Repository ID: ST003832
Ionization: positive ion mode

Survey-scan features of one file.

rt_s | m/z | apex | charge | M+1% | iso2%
587 | 80.973 | 2.2e5 | - | - | -
587 | 446.068 | 1.8e5 | - | - | -
587 | 166.063 | 1.6e5 | - | - | -
587 | 173.201 | 1.5e5 | - | - | -
588 | 184.092 | 3.1e5 | - | - | -
588 | 170.096 | 1.2e5 | - | - | -
588 | 396.094 | 1.1e5 | - | - | -
588 | 129.102 | 9.4e4 | - | - | -
590 | 263.049 | 2.9e5 | - | - | -
590 | 264.047 | 1.8e5 | - | - | -
590 | 176.055 | 9.0e4 | - | - | -
590 | 102.068 | 8.4e4 | - | - | -
591 | 184.047 | 2.8e5 | - | - | -
591 | 184.095 | 2.7e5 | - | - | -
591 | 263.054 | 2.4e5 | - | - | -
591 | 183.811 | 1.7e5 | - | - | -
591 | 307.063 | 1.4e5 | - | - | -
591 | 129.139 | 9.7e4 | - | - | -
593 | 148.014 | 2.4e5 | - | - | -
593 | 414.104 | 2.2e5 | - | - | -
593 | 536.165 | 1.3e5 | - | - | -
593 | 285.069 | 1.1e5 | - | - | -
593 | 433.331 | 1.1e5 | - | - | -
593 | 74.060 | 9.6e4 | - | - | -
593 | 393.290 | 9.1e4 | - | - | -
593 | 310.095 | 8.3e4 | - | - | -
594 | 284.032 | 1.3e5 | - | - | -
594 | 336.139 | 1.2e5 | - | - | -
594 | 172.072 | 1.1e5 | - | - | -
594 | 128.143 | 1.0e5 | - | - | -
594 | 358.121 | 9.5e4 | - | - | -
594 | 290.268 | 9.2e4 | - | - | -
594 | 157.061 | 8.0e4 | - | - | -
595 | 146.165 | 2.6e5 | - | - | -
597 | 116.034 | 2.7e5 | - | - | -
597 | 383.038 | 9.3e4 | - | - | -
598 | 230.140 | 1.6e5 | - | - | -
598 | 195.123 | 1.3e5 | - | - | -
598 | 386.054 | 1.1e5 | - | - | -
598 | 92.046 | 9.7e4 | - | - | -
598 | 234.097 | 9.1e4 | - | - | -
598 | 398.082 | 8.3e4 | - | - | -
598 | 177.087 | 8.2e4 | - | - | -
598 | 400.050 | 8.2e4 | - | - | -
598 | 308.081 | 5.8e4 | - | - | -
598 | 230.991 | 5.4e4 | - | - | -
600 | 378.068 | 3.5e5 | - | - | -
600 | 98.984 | 3.3e5 | - | - | -
600 | 158.154 | 1.7e5 | - | - | -
600 | 264.054 | 9.6e4 | - | - | -
600 | 130.159 | 9.4e4 | - | - | -
600 | 364.072 | 8.9e4 | - | - | -
600 | 184.144 | 8.8e4 | - | - | -
600 | 361.086 | 7.8e4 | - | - | -
600 | 184.339 | 6.5e4 | - | - | -
600 | 140.011 | 6.1e4 | - | - | -
600 | 188.053 | 5.0e4 | - | - | -
600 | 250.051 | 4.3e4 | - | - | -
601 | 195.003 | 2.2e5 | - | - | -
601 | 178.123 | 1.4e5 | - | - | -
601 | 271.103 | 1.3e5 | - | - | -
601 | 181.083 | 8.4e4 | - | - | -
601 | 114.055 | 7.4e4 | - | - | -
601 | 264.107 | 5.1e4 | - | - | -
601 | 85.028 | 4.1e4 | - | - | -
601 | 127.087 | 4.1e4 | - | - | -
601 | 280.136 | 4.0e4 | - | - | -
603 | 184.138 | 3.2e5 | - | - | -
603 | 301.052 | 1.3e5 | - | - | -
603 | 216.985 | 6.4e4 | - | - | -
603 | 150.027 | 5.2e4 | - | - | -
603 | 434.334 | 3.9e4 | - | - | -
603 | 194.066 | 3.8e4 | - | - | -
604 | 611.102 | 1.5e5 | - | - | -
604 | 613.095 | 8.4e4 | - | - | -
604 | 463.088 | 5.2e4 | - | - | -
604 | 273.119 | 4.2e4 | - | - | -
604 | 211.032 | 4.2e4 | - | - | -
606 | 189.196 | 3.0e5 | - | - | -
606 | 350.088 | 1.0e5 | - | - | -
606 | 232.081 | 6.4e4 | - | - | -
606 | 143.045 | 5.5e4 | - | - | -
606 | 452.321 | 5.4e4 | - | - | -
606 | 506.014 | 4.8e4 | - | - | -
606 | 241.154 | 4.6e4 | - | - | -
606 | 221.113 | 3.9e4 | - | - | -
607 | 452.012 | 1.5e5 | - | - | -
607 | 86.096 | 1.5e5 | - | - | -
607 | 189.051 | 1.4e5 | - | - | -
607 | 136.112 | 9.2e4 | - | - | -
607 | 633.085 | 8.1e4 | - | - | -
607 | 298.039 | 7.3e4 | - | - | -
607 | 72.044 | 6.8e4 | - | - | -
607 | 331.002 | 6.6e4 | - | - | -
607 | 294.082 | 5.8e4 | - | - | -
607 | 223.092 | 5.5e4 | - | - | -
607 | 489.114 | 4.7e4 | - | - | -
607 | 419.060 | 4.7e4 | - | - | -
607 | 491.032 | 4.2e4 | - | - | -
607 | 105.110 | 4.0e4 | - | - | -
